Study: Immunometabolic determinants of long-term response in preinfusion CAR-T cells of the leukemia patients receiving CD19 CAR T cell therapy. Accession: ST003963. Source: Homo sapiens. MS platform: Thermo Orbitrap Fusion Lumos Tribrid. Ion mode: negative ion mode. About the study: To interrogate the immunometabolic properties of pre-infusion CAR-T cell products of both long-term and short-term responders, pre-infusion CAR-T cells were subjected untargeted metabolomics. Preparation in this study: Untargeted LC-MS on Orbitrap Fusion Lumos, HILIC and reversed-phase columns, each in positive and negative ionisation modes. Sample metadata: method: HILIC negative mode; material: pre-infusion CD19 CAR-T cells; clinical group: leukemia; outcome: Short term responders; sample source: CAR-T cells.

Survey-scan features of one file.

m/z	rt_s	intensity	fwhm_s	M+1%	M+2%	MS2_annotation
89.0244	677	1.3e6	66	-	-
112.9992	677	3.6e5	7	-	-
217.0028	681	1.4e6	26	-	-
112.9993	686	3.5e5	6	-	-
141.0169	691	1.3e6	117	-	-	C4H6NaO4-
112.9993	693	3.4e5	3	-	-
112.9993	698	3.5e5	4	-	-
111.0201	700	4.2e5	11	-	-
112.9993	701	3.4e5	8	-	-
121.0295	701	3.2e5	144	-	-
78.9590	710	6.2e5	61	-	-
111.0200	712	3.6e5	8	-	-
195.0450	713	1.1e6	76	-	-
191.0198	715	1.8e6	204	-	-	Citric acid, C6H8O7 [M-H]-
111.0200	720	3.3e5	6	-	-
85.0044	725	3.8e5	12	-	-
119.0170	729	3.2e5	5	-	-
119.0170	731	3.4e5	2	-	-
119.0170	735	3.5e5	5	-	-
255.2328	740	5.3e5	224	-	-
283.2641	740	4.4e5	207	-	-	C18H35O2-
155.0018	743	7.6e5	36	-	-
155.0018	756	8.6e5	11	-	-
202.0903	779	3.1e5	8	-	-
75.0087	819	3.4e5	11	-	-
121.0295	824	3.1e5	15	-	-
75.0087	837	3.4e5	18	-	-
202.0899	838	3.7e5	15	-	-
202.0643	848	3.3e5	80	-	-
75.0087	850	3.6e5	13	-	-
202.0898	852	4.1e5	5	-	-
248.9731	857	7.8e5	150	-	-
94.9806	863	4.4e5	120	-	-
75.0087	863	3.3e5	18	-	-
232.9245	868	2.4e6	156	-	-
179.0381	868	5.0e5	110	-	-	C6H11O4S-
182.9886	868	4.8e5	129	3	-	C3HF6O2-
119.0170	873	1.2e6	116	-	-
75.0087	874	3.4e5	26	-	-
256.9609	879	1.3e6	118	-	-
